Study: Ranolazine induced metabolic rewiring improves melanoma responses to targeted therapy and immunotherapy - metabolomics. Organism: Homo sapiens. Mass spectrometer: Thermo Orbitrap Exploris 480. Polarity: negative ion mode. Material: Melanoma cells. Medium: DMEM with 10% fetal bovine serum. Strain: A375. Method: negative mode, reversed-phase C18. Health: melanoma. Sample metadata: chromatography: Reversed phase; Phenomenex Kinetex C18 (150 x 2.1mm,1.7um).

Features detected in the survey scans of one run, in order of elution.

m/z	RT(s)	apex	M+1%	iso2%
157.123	250	6.9e5	-	-
121.030	251	2.4e5	-	-
96.970	251	4.3e5	-	-
68.014	252	2.7e5	-	-
227.398	253	5.8e4	-	-
96.970	253	4.2e5	-	-
106.041	254	5.4e5	5	-
148.052	254	5.4e4	-	-
160.893	254	3.2e5	-	-
115.051	254	2.5e5	-	-
164.896	254	1.9e5	-	-
101.024	255	3.2e5	-	-
159.894	255	3.0e5	-	-
115.051	255	2.4e5	-	-
161.894	255	1.8e5	-	-
113.024	255	9.4e4	-	-
97.041	256	2.0e5	-	-
162.893	256	4.6e5	-	-
68.014	256	3.0e5	-	-
240.871	256	2.1e5	-	-
91.030	256	1.2e5	-	-
156.895	257	2.5e5	-	-
121.030	257	2.2e5	-	-
85.030	257	8.0e4	-	-
195.906	258	2.2e5	-	-
129.056	258	1.9e5	-	-
117.929	259	1.9e5	-	-
156.895	259	2.6e5	-	-
237.871	259	1.6e5	-	-
98.025	259	1.9e5	-	-
129.056	260	2.1e5	-	-
97.041	260	1.9e5	-	-
113.024	260	9.3e4	-	-
94.981	260	4.1e5	-	-
86.025	260	1.8e5	-	-
242.873	260	9.7e4	-	-
234.872	260	1.4e5	-	-
238.870	261	1.7e5	-	-
162.893	261	4.2e5	-	-
127.040	261	8.1e4	-	-
227.399	262	4.9e4	-	-
97.041	262	2.0e5	-	-
161.894	262	1.8e5	-	-
157.123	262	6.7e5	-	-
134.895	262	2.6e5	-	-
117.929	262	2.0e5	-	-
158.893	262	1.7e5	-	-
113.024	262	9.8e4	-	-
270.860	262	5.3e4	-	-
266.862	262	4.9e4	-	-
239.871	263	9.8e4	-	-
236.870	263	8.4e4	-	-
68.014	263	3.5e5	-	-
115.040	264	2.4e5	-	-
86.025	265	2.1e5	-	-
127.040	265	8.1e4	-	-
96.970	266	3.5e5	-	-
269.861	266	5.1e4	-	-
97.041	267	2.0e5	-	-
143.108	267	2.0e5	-	-
75.009	267	2.6e5	-	-
117.929	267	2.0e5	-	-
74.025	268	3.2e5	-	-
157.087	268	1.7e5	-	-
75.009	268	3.1e5	-	-
127.040	269	8.0e4	-	-
68.014	269	3.4e5	-	-
127.040	270	7.6e4	-	-
89.024	270	5.1e5	-	-
121.030	271	2.3e5	-	-
129.056	271	2.1e5	-	-
75.009	271	3.1e5	-	-
98.025	271	2.6e5	-	-
115.040	271	2.3e5	-	-
97.041	271	2.0e5	-	-
86.025	271	2.0e5	4	-
115.076	271	1.2e5	-	-
134.895	271	2.0e5	-	-
127.040	271	8.3e4	-	-
92.025	272	1.1e5	-	-
113.024	272	9.6e4	-	-
74.025	273	3.4e5	-	-
75.009	273	3.3e5	-	-
97.041	273	2.0e5	-	-
94.981	274	3.6e5	-	-
127.040	274	8.9e4	-	-
113.024	274	9.2e4	-	-
75.009	275	2.9e5	-	-
87.009	276	2.1e5	-	-
86.025	276	2.1e5	-	-
127.040	277	7.8e4	-	-
157.123	278	6.8e5	-	-
98.025	278	2.7e5	-	-
141.017	279	6.6e5	-	-
86.025	279	2.2e5	-	-
75.009	280	3.8e5	-	-
127.040	280	7.7e4	-	-
129.056	280	2.0e5	-	-
96.970	280	2.8e5	-	-
94.981	281	3.1e5	-	-
98.025	281	2.8e5	-	-
113.024	281	9.4e4	-	-
101.061	281	1.3e5	-	-
129.056	281	1.9e5	-	-
117.929	282	1.7e5	-	-
87.009	282	2.2e5	-	-
75.009	282	3.7e5	-	-
97.041	282	2.0e5	-	-
157.087	282	1.7e5	-	-
127.040	283	7.4e4	-	-
156.895	283	1.4e5	-	-
98.025	284	3.0e5	-	-
134.895	284	1.9e5	-	-
87.045	284	1.3e5	-	-
74.025	285	3.5e5	3	-
68.014	285	3.1e5	-	-
86.025	285	2.2e5	-	-
75.009	286	4.2e5	-	-
113.024	286	9.3e4	-	-
94.981	287	3.2e5	-	-
121.030	287	2.5e5	-	-
96.970	287	2.8e5	-	-
86.025	287	2.3e5	-	-
127.040	287	7.7e4	-	-
143.108	287	1.9e5	-	-
98.025	288	2.8e5	-	-
115.040	288	2.4e5	-	-
75.009	288	3.8e5	-	-
87.009	288	2.2e5	-	-
143.108	288	1.9e5	-	-
127.040	288	8.6e4	-	-
97.041	289	1.8e5	-	-
157.087	289	1.7e5	-	-
129.056	289	2.2e5	-	-
72.009	290	1.3e5	-	-
96.970	290	2.7e5	-	-
94.981	291	3.2e5	-	-
86.025	291	2.3e5	-	-
97.041	292	1.9e5	-	-
143.108	292	1.8e5	-	-
74.025	292	3.4e5	-	-
129.056	292	2.1e5	-	-
143.108	292	1.9e5	-	-
94.981	293	3.0e5	-	-
75.009	293	4.0e5	3	-
98.025	293	2.9e5	-	-
115.040	294	2.4e5	-	-
86.025	294	2.1e5	-	-
141.017	294	6.2e5	-	-
97.041	294	2.1e5	-	-
127.040	294	7.8e4	-	-
97.041	295	2.1e5	-	-
75.009	295	4.3e5	-	-
129.056	295	2.1e5	-	-
74.025	295	3.7e5	-	-
143.108	296	1.9e5	-	-
121.030	296	2.5e5	-	-
96.970	296	2.4e5	-	-
74.025	297	3.5e5	-	-
87.009	297	2.1e5	-	-
97.041	298	2.0e5	-	-
87.009	298	2.0e5	-	-
75.009	298	4.8e5	-	-
143.108	299	2.0e5	-	-
115.040	299	2.3e5	-	-
87.009	299	2.2e5	-	-
